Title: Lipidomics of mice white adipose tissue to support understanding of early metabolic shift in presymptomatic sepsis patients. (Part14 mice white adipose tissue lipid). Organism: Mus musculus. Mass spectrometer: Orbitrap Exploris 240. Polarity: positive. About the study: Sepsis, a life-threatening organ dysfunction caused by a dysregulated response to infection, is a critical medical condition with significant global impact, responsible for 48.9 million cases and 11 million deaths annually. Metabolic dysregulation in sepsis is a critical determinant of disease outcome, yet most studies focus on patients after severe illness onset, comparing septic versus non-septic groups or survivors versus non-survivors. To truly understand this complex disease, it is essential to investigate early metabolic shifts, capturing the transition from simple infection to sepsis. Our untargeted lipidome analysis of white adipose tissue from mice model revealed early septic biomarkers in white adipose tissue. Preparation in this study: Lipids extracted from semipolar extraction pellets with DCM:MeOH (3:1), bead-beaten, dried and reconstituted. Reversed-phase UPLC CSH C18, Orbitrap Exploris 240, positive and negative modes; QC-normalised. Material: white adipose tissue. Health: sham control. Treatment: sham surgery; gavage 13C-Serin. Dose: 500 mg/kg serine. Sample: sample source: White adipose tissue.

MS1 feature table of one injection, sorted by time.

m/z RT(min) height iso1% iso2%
803.700 14.13 1.4e6 58 -
1024.340 14.13 1.1e6 87 79
758.605 14.13 9.9e5 43 -
798.681 14.13 6.9e5 69 -
1039.352 14.13 6.4e5 - -
686.440 14.13 6.0e5 - -
658.546 14.13 5.9e5 - -
1038.352 14.13 5.8e5 - -
1156.184 14.13 5.5e5 - -
1417.283 14.13 5.1e5 - -
678.604 14.13 4.6e5 64 -
820.663 14.13 4.2e5 - -
736.644 14.14 3.0e6 48 19
652.588 14.14 2.0e6 - -
1223.254 14.14 6.6e5 - -
982.295 14.14 5.1e5 78 -
1312.296 14.14 4.0e5 - -
1420.274 14.14 3.9e5 58 -
1100.299 14.14 3.8e5 - -
685.538 14.15 4.3e6 48 11
1204.238 14.15 3.7e6 110 91
701.512 14.15 2.9e6 47 14
1224.304 14.15 2.8e6 122 -
1219.257 14.15 2.6e6 112 -
722.630 14.15 1.9e6 51 -
1203.227 14.15 1.2e6 - -
770.259 14.15 1.1e6 - -
709.617 14.15 1.0e6 - -
771.259 14.15 9.9e5 67 -
1202.226 14.15 9.6e5 - -
1309.297 14.15 5.8e5 - -
1357.250 14.15 5.8e5 - -
1327.315 14.15 5.7e5 - -
1268.342 14.15 5.4e5 - -
1253.325 14.15 4.6e5 99 -
1233.369 14.15 4.6e5 103 -
1481.242 14.15 3.2e5 - -
1323.323 14.16 2.0e6 - -
888.304 14.16 2.0e6 - -
889.304 14.16 1.9e6 81 40
750.559 14.16 7.9e5 - -
701.409 14.16 5.6e5 - -
1273.254 14.16 4.9e5 - -
766.656 14.16 3.4e5 - -
734.628 14.17 1.4e6 67 -
995.258 14.17 6.7e5 - -
1446.379 14.17 5.5e5 121 -
727.527 14.18 3.4e6 46 20
762.660 14.18 2.9e6 46 16
748.645 14.18 2.1e6 43 -
634.614 14.19 2.3e6 38 -
1140.732 14.19 2.1e6 63 -
758.258 14.19 1.9e6 51 49
1260.329 14.19 1.7e6 104 -
1294.624 14.19 1.3e6 - -
1067.644 14.19 1.3e6 - -
656.595 14.19 1.2e6 - -
1264.328 14.19 1.1e6 78 -
1388.288 14.19 9.7e5 - -
548.504 14.19 7.8e5 - -
610.625 14.19 6.9e5 - -
1309.385 14.19 6.8e5 - -
816.755 14.19 6.0e5 - -
793.675 14.19 4.9e5 - -
707.703 14.19 4.9e5 - -
368.425 14.19 4.0e5 - -
1296.566 14.20 4.4e6 70 40
1294.164 14.20 4.0e6 103 -
1294.566 14.20 3.2e6 - -
1315.293 14.20 3.2e6 116 -
1335.392 14.20 3.1e6 - -
1296.525 14.20 3.0e6 68 -
203.086 14.20 2.8e6 - -
1321.379 14.20 1.6e6 - -
355.070 14.20 1.5e6 - -
359.028 14.20 1.5e6 - -
1296.623 14.20 1.4e6 - -
1294.107 14.20 1.4e6 - -
285.010 14.20 1.3e6 - -
1279.338 14.20 9.8e5 - -
616.603 14.20 8.9e5 - -
324.097 14.20 8.2e5 64 -
227.451 14.20 7.8e5 - -
323.597 14.20 7.6e5 - -
324.346 14.20 7.3e5 - -
323.847 14.20 7.3e5 - -
1285.362 14.20 7.1e5 - -
853.655 14.20 6.6e5 - -
905.667 14.20 6.2e5 - -
1280.369 14.21 2.4e6 109 102
732.615 14.21 1.6e6 47 -
299.062 14.21 1.3e6 - -
1149.317 14.21 1.0e6 - -
268.978 14.21 7.8e5 - -
1365.437 14.21 7.0e5 - -
1413.374 14.21 6.4e5 124 65
1445.370 14.21 6.2e5 - -
554.176 14.22 4.1e5 - -
702.214 14.22 3.9e5 - -
1283.368 14.23 1.7e6 67 -
1356.320 14.23 8.4e5 - -
565.567 14.23 6.5e5 - -
792.671 14.23 6.1e5 - -
1072.306 14.23 4.4e5 - -
1412.378 14.23 4.3e5 - -
704.507 14.23 3.7e5 - -
1191.263 14.23 3.7e5 117 -
656.620 14.24 2.1e6 41 -
828.692 14.24 1.7e6 48 -
597.545 14.24 1.5e6 46 -
313.274 14.24 1.5e6 - -
642.600 14.24 1.5e6 41 -
341.305 14.24 1.3e6 26 -
1232.041 14.24 1.3e6 62 -
1161.348 14.24 1.2e6 87 -
687.514 14.24 9.6e5 69 -
850.674 14.24 6.3e5 - -
670.634 14.24 6.0e5 - -
1278.407 14.24 4.5e5 - -
710.516 14.24 4.2e5 - -
1308.301 14.26 6.6e5 110 102
750.408 14.26 4.7e5 - -
647.459 14.27 4.5e6 41 10
1242.081 14.27 2.3e6 107 50
1272.259 14.27 1.2e6 - -
1113.339 14.28 2.6e6 - -
1112.340 14.28 2.3e6 - -
1122.241 14.28 1.9e6 42 -
1268.107 14.28 1.5e6 90 -
605.550 14.28 1.0e6 34 -
1085.308 14.28 8.6e5 78 -
1084.306 14.28 7.4e5 - -
1098.322 14.28 6.8e5 - -
1286.273 14.28 6.3e5 - -
683.638 14.28 5.6e5 - -
1074.309 14.28 4.4e5 - -
1288.272 14.28 4.4e5 - -
1156.391 14.29 2.6e6 105 94
661.517 14.29 2.2e6 47 13
721.595 14.29 1.6e6 48 -
1155.381 14.29 1.2e6 - -
1115.194 14.29 1.2e6 118 -
716.641 14.29 1.0e6 50 -
1099.326 14.29 9.1e5 85 82
682.635 14.29 7.2e5 - -
1342.334 14.29 5.8e5 79 65
1161.283 14.29 5.2e5 57 -
631.567 14.29 5.1e5 - -
1147.268 14.29 5.0e5 - -
1341.334 14.29 4.2e5 - -
285.010 14.29 3.6e5 - -
1142.384 14.30 3.5e6 109 99
687.533 14.30 2.7e6 53 -
1115.483 14.30 1.4e6 - -
708.651 14.30 1.3e6 41 -
1116.514 14.30 1.2e6 - -
1294.112 14.30 1.1e6 - -
1039.266 14.30 1.0e6 - -
299.062 14.30 1.0e6 - -
638.656 14.30 8.5e5 - -
359.028 14.30 8.4e5 - -
1141.365 14.30 6.7e5 - -
1037.271 14.30 6.7e5 - -
339.289 14.30 4.6e5 - -
1194.250 14.30 3.7e5 - -
694.635 14.31 1.1e6 51 -
778.589 14.31 6.7e5 65 -
770.628 14.31 6.3e5 - -
632.571 14.31 3.7e5 - -
942.350 14.31 3.4e5 63 -
624.236 14.31 3.3e5 - -
1188.360 14.32 3.7e6 76 -
1186.358 14.32 2.8e6 113 -
1010.324 14.32 1.1e6 - -
950.285 14.32 6.4e5 94 98
749.548 14.32 6.4e5 - -
739.548 14.32 3.3e5 - -
1282.302 14.33 1.9e6 71 47
1280.305 14.33 1.2e6 109 -
1011.325 14.33 1.2e6 94 50
744.592 14.33 1.1e6 58 -
774.356 14.33 4.6e5 - -
1339.379 14.33 4.3e5 - -
1160.287 14.34 5.1e5 - -
580.603 14.34 5.1e5 - -
653.692 14.34 3.5e5 - -
1101.305 14.34 3.3e5 93 56
581.607 14.34 3.2e5 - -
715.527 14.34 3.2e5 - -
694.598 14.35 1.3e6 45 -
699.553 14.35 4.7e5 47 -
750.660 14.35 4.1e5 55 -
686.585 14.37 1.8e6 46 18
772.274 14.37 1.7e6 76 59
707.703 14.37 1.3e6 48 14
1477.243 14.37 1.2e6 - -
870.695 14.37 4.2e5 61 -
693.687 14.37 4.1e5 - -
692.619 14.39 3.1e6 48 19
644.596 14.39 3.1e6 43 12
